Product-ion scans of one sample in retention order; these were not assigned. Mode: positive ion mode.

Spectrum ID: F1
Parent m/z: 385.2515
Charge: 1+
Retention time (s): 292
70.067; 1.00
229.158; 0.35
84.083; 0.33
86.098; 0.23
129.105; 0.23
215.143; 0.17
110.073; 0.14
244.133; 0.13
72.083; 0.11
136.078; 0.08
244.169; 0.08
120.083; 0.08
84.046; 0.06
116.073; 0.06
104.055; 0.05
155.084; 0.05
56.051; 0.04
147.115; 0.04
71.070; 0.04
127.089; 0.04
230.162; 0.04
169.136; 0.04
226.159; 0.03
183.152; 0.03
245.117; 0.03
147.079; 0.03
115.089; 0.03
95.062; 0.03
217.137; 0.03
130.089; 0.03
101.073; 0.03
102.057; 0.03
263.143; 0.03
203.106; 0.02
245.134; 0.02
272.165; 0.02
$$$$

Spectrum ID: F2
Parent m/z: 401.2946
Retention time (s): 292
70.067; 1.00
84.083; 0.32
229.158; 0.27
86.098; 0.24
129.105; 0.20
215.143; 0.16
244.133; 0.13
110.073; 0.12
72.083; 0.11
136.078; 0.08
120.083; 0.07
84.046; 0.06
244.169; 0.05
155.084; 0.05
116.073; 0.05
127.089; 0.05
104.055; 0.04
71.070; 0.04
56.051; 0.04
147.079; 0.04
147.115; 0.03
183.152; 0.03
169.136; 0.03
115.089; 0.03
230.162; 0.03
245.117; 0.03
226.159; 0.03
217.138; 0.03
101.073; 0.03
203.106; 0.02
102.057; 0.02
95.062; 0.02
272.165; 0.02
73.049; 0.02
74.062; 0.02
245.135; 0.02
$$$$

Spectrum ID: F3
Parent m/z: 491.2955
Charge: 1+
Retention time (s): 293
70.067; 1.00
84.083; 0.39
229.158; 0.30
244.133; 0.26
129.105; 0.20
86.098; 0.16
110.073; 0.13
136.078; 0.10
72.083; 0.09
244.169; 0.07
120.083; 0.07
147.079; 0.07
84.046; 0.05
104.055; 0.05
183.152; 0.04
203.106; 0.04
245.117; 0.04
71.070; 0.04
147.115; 0.04
116.073; 0.04
230.162; 0.04
217.137; 0.03
115.089; 0.03
245.135; 0.03
233.132; 0.03
226.122; 0.03
101.073; 0.03
230.117; 0.03
215.143; 0.03
211.148; 0.03
226.159; 0.03
56.051; 0.03
217.122; 0.03
261.128; 0.03
169.136; 0.02
227.107; 0.02
$$$$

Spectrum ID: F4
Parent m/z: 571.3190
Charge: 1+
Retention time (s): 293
70.067; 1.00
244.133; 0.45
229.159; 0.22
84.083; 0.18
86.098; 0.17
129.105; 0.16
110.074; 0.14
147.079; 0.13
136.078; 0.11
203.106; 0.10
72.083; 0.08
245.117; 0.07
120.083; 0.07
233.132; 0.06
183.152; 0.06
104.055; 0.06
230.117; 0.06
245.136; 0.05
226.122; 0.05
217.122; 0.05
227.107; 0.05
261.128; 0.05
71.070; 0.04
84.046; 0.04
244.169; 0.04
115.089; 0.04
504.254; 0.04
101.073; 0.04
211.148; 0.03
116.073; 0.03
169.137; 0.03
130.052; 0.03
155.084; 0.03
197.132; 0.03
185.095; 0.03
215.143; 0.03
$$$$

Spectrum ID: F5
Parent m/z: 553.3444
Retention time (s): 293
70.067; 1.00
229.159; 0.29
244.133; 0.29
84.083; 0.15
86.098; 0.14
129.105; 0.12
136.078; 0.12
110.074; 0.10
147.079; 0.09
72.083; 0.08
203.106; 0.07
120.083; 0.05
183.152; 0.05
244.169; 0.04
104.055; 0.04
71.070; 0.04
233.132; 0.04
245.117; 0.04
226.122; 0.04
230.117; 0.03
84.046; 0.03
245.136; 0.03
115.089; 0.03
217.122; 0.03
217.137; 0.03
227.107; 0.03
261.128; 0.03
230.162; 0.03
101.073; 0.03
116.073; 0.03
211.148; 0.03
155.084; 0.02
504.253; 0.02
197.132; 0.02
130.052; 0.02
185.095; 0.02
$$$$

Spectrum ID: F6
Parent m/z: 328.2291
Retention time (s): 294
70.067; 1.00
229.158; 0.45
86.098; 0.35
215.143; 0.33
84.083; 0.32
129.104; 0.25
244.133; 0.19
72.083; 0.17
110.073; 0.13
120.083; 0.12
136.078; 0.11
244.169; 0.10
116.073; 0.09
84.046; 0.08
155.084; 0.06
104.055; 0.06
136.064; 0.06
143.120; 0.06
230.162; 0.05
147.115; 0.05
56.051; 0.05
147.079; 0.04
272.165; 0.04
71.070; 0.04
130.067; 0.04
169.136; 0.04
115.089; 0.04
263.143; 0.04
127.089; 0.04
226.159; 0.04
203.106; 0.04
245.117; 0.04
102.057; 0.04
183.152; 0.04
285.062; 0.04
216.146; 0.04
$$$$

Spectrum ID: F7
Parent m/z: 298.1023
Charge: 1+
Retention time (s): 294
70.067; 1.00
229.158; 0.38
86.098; 0.35
215.143; 0.32
84.083; 0.28
129.105; 0.25
120.083; 0.21
116.073; 0.20
72.083; 0.19
136.078; 0.17
244.133; 0.15
110.073; 0.12
143.120; 0.08
244.169; 0.08
136.064; 0.07
84.046; 0.07
104.055; 0.06
155.084; 0.06
130.067; 0.06
147.115; 0.04
147.079; 0.04
56.051; 0.04
71.070; 0.04
272.165; 0.04
263.143; 0.04
230.162; 0.04
115.089; 0.04
102.057; 0.03
216.146; 0.03
226.159; 0.03
171.116; 0.03
169.136; 0.03
130.052; 0.03
261.127; 0.03
127.089; 0.03
245.117; 0.03
$$$$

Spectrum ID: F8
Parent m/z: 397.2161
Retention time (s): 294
70.067; 1.00
229.158; 0.32
84.083; 0.29
86.098; 0.25
215.143; 0.22
129.105; 0.21
244.133; 0.18
110.073; 0.13
72.083; 0.11
136.078; 0.08
120.083; 0.08
155.084; 0.06
84.046; 0.06
127.089; 0.06
244.169; 0.06
116.073; 0.05
71.070; 0.04
104.055; 0.04
147.079; 0.04
183.152; 0.04
56.051; 0.03
147.115; 0.03
115.089; 0.03
230.162; 0.03
203.106; 0.03
272.165; 0.03
169.136; 0.03
245.117; 0.03
226.122; 0.03
263.143; 0.03
226.159; 0.03
217.138; 0.03
101.073; 0.03
102.057; 0.03
245.135; 0.03
211.148; 0.02
$$$$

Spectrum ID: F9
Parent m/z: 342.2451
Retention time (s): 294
70.067; 1.00
229.158; 0.39
86.098; 0.33
84.083; 0.30
215.142; 0.24
129.104; 0.24
72.083; 0.17
244.133; 0.16
110.073; 0.14
120.083; 0.11
136.078; 0.10
116.073; 0.08
244.169; 0.07
84.046; 0.07
104.055; 0.06
155.084; 0.05
136.064; 0.05
56.051; 0.05
143.120; 0.05
71.070; 0.04
147.115; 0.04
230.162; 0.04
147.079; 0.04
115.089; 0.04
127.089; 0.04
169.136; 0.04
203.106; 0.04
183.152; 0.04
226.159; 0.03
102.057; 0.03
245.117; 0.03
263.143; 0.03
272.164; 0.03
217.137; 0.03
226.122; 0.03
285.062; 0.03
$$$$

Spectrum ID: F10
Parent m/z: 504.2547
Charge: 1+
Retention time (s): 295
70.067; 1.00
229.159; 0.39
244.133; 0.29
84.083; 0.27
86.098; 0.17
129.105; 0.17
110.073; 0.12
136.078; 0.11
72.083; 0.09
203.106; 0.08
147.079; 0.07
120.083; 0.06
226.122; 0.06
244.169; 0.05
104.055; 0.05
245.117; 0.05
183.152; 0.05
71.070; 0.04
84.046; 0.04
115.089; 0.04
230.162; 0.04
116.073; 0.04
233.132; 0.03
245.135; 0.03
101.073; 0.03
217.122; 0.03
217.137; 0.03
203.089; 0.03
261.128; 0.03
227.107; 0.03
211.148; 0.03
56.051; 0.03
169.136; 0.03
147.115; 0.02
197.132; 0.02
230.117; 0.02
$$$$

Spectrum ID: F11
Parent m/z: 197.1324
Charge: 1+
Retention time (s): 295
181.100; 1.00
169.079; 0.36
70.067; 0.30
86.098; 0.28
98.977; 0.16
182.103; 0.10
116.073; 0.09
72.082; 0.08
120.083; 0.06
129.104; 0.05
143.120; 0.05
84.083; 0.05
125.073; 0.04
170.082; 0.04
136.078; 0.04
197.131; 0.04
130.067; 0.03
116.988; 0.03
84.046; 0.03
183.152; 0.03
136.064; 0.03
104.055; 0.02
132.960; 0.02
171.115; 0.02
153.105; 0.02
148.063; 0.02
110.073; 0.02
87.102; 0.02
147.079; 0.01
71.070; 0.01
98.062; 0.01
185.168; 0.01
145.000; 0.01
169.136; 0.01
101.010; 0.01
102.057; 0.01
$$$$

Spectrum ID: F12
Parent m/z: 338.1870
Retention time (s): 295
70.067; 1.00
229.159; 0.40
86.098; 0.34
84.083; 0.28
215.143; 0.27
129.105; 0.24
244.133; 0.18
72.083; 0.17
110.073; 0.14
120.083; 0.10
136.078; 0.10
84.046; 0.09
116.073; 0.08
244.169; 0.08
136.064; 0.06
104.055; 0.06
143.120; 0.06
155.084; 0.06
56.051; 0.05
230.162; 0.05
147.115; 0.04
115.089; 0.04
147.079; 0.04
203.106; 0.04
71.070; 0.04
226.122; 0.04
127.089; 0.04
102.057; 0.04
183.152; 0.04
245.117; 0.04
169.136; 0.04
272.165; 0.04
130.067; 0.03
226.159; 0.03
263.143; 0.03
130.052; 0.03
$$$$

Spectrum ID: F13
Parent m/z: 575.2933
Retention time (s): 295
70.067; 1.00
244.133; 0.46
86.099; 0.19
84.083; 0.18
229.159; 0.17
129.105; 0.15
147.079; 0.12
110.074; 0.12
203.106; 0.11
136.078; 0.10
72.083; 0.08
226.123; 0.07
120.083; 0.06
104.055; 0.06
233.133; 0.06
183.153; 0.06
245.117; 0.05
245.136; 0.05
203.089; 0.05
261.128; 0.05
227.107; 0.04
115.089; 0.04
84.046; 0.04
71.070; 0.04
217.122; 0.04
101.073; 0.03
116.073; 0.03
504.253; 0.03
197.132; 0.03
211.148; 0.03
244.169; 0.03
169.137; 0.03
155.084; 0.03
185.095; 0.03
130.052; 0.03
217.138; 0.03
$$$$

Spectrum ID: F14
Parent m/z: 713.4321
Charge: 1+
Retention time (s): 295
70.067; 1.00
244.133; 0.57
86.099; 0.30
203.106; 0.24
147.079; 0.17
129.105; 0.13
84.083; 0.12
203.089; 0.11
136.078; 0.09
110.074; 0.08
175.093; 0.08
233.133; 0.08
226.123; 0.08
104.055; 0.07
245.136; 0.06
120.083; 0.06
72.083; 0.05
227.107; 0.05
115.089; 0.05
229.159; 0.05
244.169; 0.04
130.052; 0.04
217.122; 0.04
504.254; 0.04
261.128; 0.04
183.153; 0.04
71.070; 0.04
101.073; 0.04
317.151; 0.04
228.138; 0.04
411.194; 0.03
130.071; 0.03
197.132; 0.03
84.046; 0.03
212.107; 0.03
217.137; 0.03
$$$$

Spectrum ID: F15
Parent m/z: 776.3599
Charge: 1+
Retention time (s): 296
70.067; 1.00
244.134; 0.20
226.123; 0.16
84.083; 0.14
86.099; 0.13
129.105; 0.13
203.106; 0.13
136.078; 0.12
110.074; 0.08
244.170; 0.08
428.222; 0.08
72.083; 0.07
115.089; 0.07
147.079; 0.06
245.136; 0.06
411.195; 0.06
183.153; 0.06
120.083; 0.06
71.071; 0.05
229.159; 0.05
217.138; 0.05
197.132; 0.05
101.073; 0.05
230.118; 0.05
215.143; 0.04
486.265; 0.04
696.345; 0.04
84.047; 0.04
217.122; 0.04
227.107; 0.04
233.133; 0.04
226.159; 0.04
211.148; 0.04
198.128; 0.03
340.156; 0.03
245.118; 0.03
$$$$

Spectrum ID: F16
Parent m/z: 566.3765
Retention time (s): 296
70.067; 1.00
244.133; 0.39
229.159; 0.33
86.098; 0.15
84.083; 0.14
136.078; 0.14
129.105; 0.13
147.079; 0.11
110.074; 0.10
203.106; 0.09
72.083; 0.08
226.122; 0.06
104.055; 0.06
183.152; 0.05
245.117; 0.05
233.132; 0.05
120.083; 0.05
245.136; 0.04
71.070; 0.04
261.128; 0.04
227.107; 0.04
217.122; 0.04
84.046; 0.03
230.162; 0.03
211.148; 0.03
244.169; 0.03
203.089; 0.03
115.089; 0.03
504.253; 0.03
197.132; 0.03
185.095; 0.03
116.073; 0.03
101.073; 0.03
155.084; 0.03
169.137; 0.03
130.052; 0.02
$$$$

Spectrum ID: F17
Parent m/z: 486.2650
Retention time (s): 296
70.067; 1.00
229.158; 0.37
244.133; 0.34
84.083; 0.26
86.098; 0.20
129.105; 0.19
110.073; 0.13
136.078; 0.11
72.083; 0.10
147.079; 0.08
226.122; 0.06
120.083; 0.06
84.046; 0.05
203.106; 0.05
183.152; 0.05
104.055; 0.05
115.089; 0.04
230.162; 0.04
71.070; 0.04
244.169; 0.04
233.132; 0.04
101.073; 0.04
116.073; 0.04
245.135; 0.04
245.117; 0.04
261.128; 0.03
215.143; 0.03
217.122; 0.03
211.148; 0.03
227.107; 0.03
56.051; 0.03
169.136; 0.02
217.137; 0.02
263.143; 0.02
197.132; 0.02
155.084; 0.02
$$$$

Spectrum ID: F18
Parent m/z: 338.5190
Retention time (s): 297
70.067; 1.00
229.158; 0.41
86.098; 0.39
215.143; 0.27
84.083; 0.26
129.105; 0.24
244.133; 0.20
72.083; 0.18
110.073; 0.14
120.083; 0.11
136.078; 0.10
84.046; 0.10
116.073; 0.09
244.169; 0.07
155.084; 0.06
143.120; 0.06
104.055; 0.05
136.064; 0.05
226.122; 0.05
56.051; 0.05
115.089; 0.05
147.079; 0.05
230.162; 0.04
71.070; 0.04
130.067; 0.04
127.089; 0.04
272.165; 0.04
102.057; 0.04
147.115; 0.04
183.152; 0.04
169.136; 0.03
245.117; 0.03
263.143; 0.03
130.052; 0.03
101.073; 0.03
148.063; 0.03
$$$$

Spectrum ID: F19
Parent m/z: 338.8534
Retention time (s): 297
70.067; 1.00
86.098; 0.37
229.158; 0.31
84.083; 0.25
215.143; 0.22
129.105; 0.22
72.083; 0.18
244.133; 0.15
110.073; 0.13
120.083; 0.10
136.078; 0.10
84.046; 0.09
116.073; 0.08
155.084; 0.05
143.120; 0.05
104.055; 0.05
56.051; 0.05
136.064; 0.05
244.169; 0.04
71.070; 0.04
115.089; 0.04
130.067; 0.04
147.079; 0.04
102.057; 0.04
127.089; 0.04
230.162; 0.04
147.115; 0.03
226.122; 0.03
169.136; 0.03
183.152; 0.03
130.052; 0.03
272.164; 0.03
245.117; 0.03
74.062; 0.03
263.143; 0.03
148.063; 0.03
$$$$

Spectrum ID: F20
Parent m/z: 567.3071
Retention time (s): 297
70.067; 1.00
244.133; 0.48
229.159; 0.28
84.083; 0.15
129.105; 0.14
147.079; 0.13
86.098; 0.13
136.078; 0.13
110.073; 0.10
72.083; 0.08
226.122; 0.07
233.132; 0.06
203.106; 0.06
245.117; 0.06
183.152; 0.05
120.083; 0.05
104.055; 0.05
245.136; 0.05
261.128; 0.05
227.107; 0.05
71.070; 0.04
217.122; 0.04
230.162; 0.04
115.089; 0.04
84.046; 0.04
504.253; 0.03
211.148; 0.03
130.052; 0.03
116.073; 0.03
244.169; 0.03
185.095; 0.03
169.137; 0.03
101.073; 0.03
197.132; 0.03
155.084; 0.03
217.137; 0.02
$$$$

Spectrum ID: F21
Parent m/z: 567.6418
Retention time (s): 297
70.067; 1.00
244.133; 0.48
229.159; 0.26
84.083; 0.15
147.079; 0.13
86.098; 0.13
129.105; 0.12
136.078; 0.11
110.074; 0.10
72.083; 0.07
233.132; 0.06
226.122; 0.06
203.106; 0.06
183.152; 0.05
104.055; 0.05
245.117; 0.05
120.083; 0.05
245.136; 0.05
71.070; 0.05
227.107; 0.04
261.128; 0.04
217.122; 0.04
84.046; 0.04
230.162; 0.03
115.089; 0.03
211.148; 0.03
504.253; 0.03
185.095; 0.03
101.073; 0.03
116.073; 0.03
169.137; 0.03
197.132; 0.03
130.052; 0.03
155.084; 0.03
244.169; 0.02
217.137; 0.02
$$$$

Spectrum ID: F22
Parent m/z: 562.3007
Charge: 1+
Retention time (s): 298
70.067; 1.00
244.133; 0.39
229.159; 0.28
84.083; 0.14
136.078; 0.12
129.105; 0.12
86.098; 0.12
147.079; 0.11
110.073; 0.10
72.083; 0.07
120.083; 0.06
226.122; 0.06
233.132; 0.05
245.117; 0.05
245.136; 0.05
183.152; 0.05
203.106; 0.05
71.070; 0.04
104.055; 0.04
227.107; 0.04
84.046; 0.04
217.122; 0.04
115.089; 0.03
261.128; 0.03
244.169; 0.03
230.162; 0.03
504.253; 0.03
211.148; 0.03
101.073; 0.03
116.073; 0.03
169.137; 0.03
130.052; 0.03
217.137; 0.02
197.132; 0.02
155.084; 0.02
185.095; 0.02
$$$$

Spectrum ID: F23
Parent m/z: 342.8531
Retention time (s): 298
70.067; 1.00
229.158; 0.37
86.098; 0.36
215.142; 0.26
84.083; 0.23
129.104; 0.21
244.133; 0.19
72.083; 0.18
110.073; 0.13
136.078; 0.11
120.083; 0.10
84.046; 0.09
116.073; 0.08
155.084; 0.06
104.055; 0.05
143.120; 0.05
244.169; 0.05
115.089; 0.05
71.070; 0.04
56.051; 0.04
230.162; 0.04
127.089; 0.04
147.079; 0.04
136.064; 0.04
169.136; 0.04
272.164; 0.04
183.152; 0.04
102.057; 0.04
147.115; 0.04
226.122; 0.03
263.143; 0.03
245.117; 0.03
285.062; 0.03
130.052; 0.03
159.094; 0.03
216.146; 0.03
$$$$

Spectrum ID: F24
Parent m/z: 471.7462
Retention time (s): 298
70.067; 1.00
244.133; 0.35
229.158; 0.34
86.098; 0.22
84.083; 0.21
129.104; 0.19
110.073; 0.14
136.078; 0.13
72.083; 0.11
147.079; 0.08
120.083; 0.07
226.122; 0.06
84.046; 0.05
183.152; 0.05
104.055; 0.05
115.089; 0.05
116.073; 0.04
71.070; 0.04
245.135; 0.04
245.117; 0.04
203.106; 0.04
230.162; 0.04
101.073; 0.04
233.132; 0.04
215.142; 0.03
244.169; 0.03
217.122; 0.03
211.148; 0.03
169.136; 0.03
227.107; 0.03
56.051; 0.03
261.127; 0.03
197.132; 0.03
155.084; 0.02
217.138; 0.02
263.143; 0.02
$$$$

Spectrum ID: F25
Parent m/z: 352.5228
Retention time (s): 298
70.067; 1.00
229.158; 0.36
86.098; 0.33
215.142; 0.30
84.083; 0.22
244.133; 0.20
129.104; 0.19
72.083; 0.17
110.073; 0.12
136.078; 0.10
120.083; 0.09
84.046; 0.08
116.073; 0.07
155.084; 0.06
143.120; 0.05
244.169; 0.05
127.089; 0.05
104.055; 0.05
272.164; 0.04
71.070; 0.04
147.079; 0.04
230.162; 0.04
115.089; 0.04
56.051; 0.04
169.136; 0.03
102.057; 0.03
226.122; 0.03
183.152; 0.03
147.115; 0.03
263.143; 0.03
216.146; 0.03
101.073; 0.03
245.135; 0.03
245.117; 0.03
130.052; 0.02
98.977; 0.02
$$$$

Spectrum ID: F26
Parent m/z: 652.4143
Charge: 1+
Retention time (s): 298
70.067; 1.00
244.133; 0.69
147.079; 0.17
84.083; 0.16
129.105; 0.16
136.078; 0.13
86.098; 0.12
110.074; 0.10
203.106; 0.10
226.122; 0.10
233.132; 0.10
227.107; 0.08
72.083; 0.08
245.136; 0.08
120.083; 0.07
504.254; 0.07
229.159; 0.07
261.128; 0.07
169.137; 0.06
183.152; 0.05
115.089; 0.05
197.132; 0.05
217.137; 0.05
428.221; 0.05
631.334; 0.04
217.122; 0.04
116.073; 0.04
71.070; 0.04
84.046; 0.04
155.084; 0.04
101.073; 0.04
245.117; 0.04
244.169; 0.04
211.148; 0.04
130.052; 0.03
630.335; 0.03
$$$$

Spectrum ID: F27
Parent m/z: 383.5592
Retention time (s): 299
70.067; 1.00
229.158; 0.31
86.098; 0.27
244.133; 0.21
215.142; 0.21
84.083; 0.20
129.104; 0.17
72.083; 0.14
110.073; 0.12
136.078; 0.10
120.083; 0.07
84.046; 0.07
116.073; 0.06
155.084; 0.05
127.089; 0.05
71.070; 0.05
244.169; 0.04
104.055; 0.04
56.051; 0.04
115.089; 0.04
230.162; 0.04
147.079; 0.04
183.152; 0.03
272.164; 0.03
169.136; 0.03
245.117; 0.03
102.057; 0.03
263.143; 0.03
226.122; 0.03
143.120; 0.03
101.073; 0.03
147.115; 0.03
245.135; 0.03
74.062; 0.02
211.148; 0.02
217.137; 0.02
$$$$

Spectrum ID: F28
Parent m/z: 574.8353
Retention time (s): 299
70.067; 1.00
244.133; 0.61
229.159; 0.18
84.083; 0.16
147.079; 0.16
129.105; 0.15
86.098; 0.15
110.074; 0.12
136.078; 0.11
233.132; 0.08
72.083; 0.08
245.136; 0.06
226.122; 0.06
120.083; 0.06
504.253; 0.06
203.106; 0.06
261.128; 0.06
227.107; 0.06
245.117; 0.06
183.152; 0.05
104.055; 0.05
84.046; 0.04
217.122; 0.04
71.070; 0.04
115.089; 0.04
130.052; 0.04
155.084; 0.04
116.073; 0.03
101.073; 0.03
211.148; 0.03
169.137; 0.03
244.169; 0.03
197.132; 0.03
217.137; 0.03
185.095; 0.03
127.089; 0.03
$$$$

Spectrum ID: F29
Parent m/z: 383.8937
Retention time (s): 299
70.067; 1.00
229.158; 0.31
86.098; 0.27
215.142; 0.21
84.083; 0.21
244.133; 0.20
129.104; 0.17
72.083; 0.13
110.073; 0.12
136.078; 0.10
120.083; 0.07
84.046; 0.07
116.073; 0.06
155.084; 0.05
127.089; 0.05
104.055; 0.04
71.070; 0.04
244.169; 0.04
56.051; 0.04
147.079; 0.04
115.089; 0.04
183.152; 0.03
230.162; 0.03
169.136; 0.03
272.164; 0.03
102.057; 0.03
147.115; 0.03
245.117; 0.03
263.143; 0.03
143.120; 0.03
245.135; 0.03
101.073; 0.03
226.122; 0.02
233.132; 0.02
74.062; 0.02
217.138; 0.02
$$$$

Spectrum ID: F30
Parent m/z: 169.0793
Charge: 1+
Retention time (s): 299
169.079; 1.00
98.977; 0.87
70.067; 0.50
86.098; 0.46
116.988; 0.28
116.073; 0.22
72.083; 0.18
143.120; 0.18
120.083; 0.13
129.104; 0.09
136.078; 0.08
125.073; 0.07
119.021; 0.06
132.960; 0.06
130.067; 0.06
84.083; 0.06
84.046; 0.05
101.010; 0.05
136.064; 0.05
104.055; 0.04
155.120; 0.04
163.021; 0.04
158.999; 0.03
110.073; 0.03
118.088; 0.03
153.105; 0.03
134.999; 0.03
161.032; 0.03
149.026; 0.03
102.057; 0.03
146.062; 0.03
145.000; 0.03
102.970; 0.03
148.063; 0.02
147.079; 0.02
158.062; 0.02
$$$$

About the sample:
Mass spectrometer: Q Exactive
Preparation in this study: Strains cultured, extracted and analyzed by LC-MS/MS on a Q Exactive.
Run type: pooled QC
Dataset: Tiny Earth JGI strains Batch 1
Tags: Tiny Earth, JGI, Antibiotic Discovery
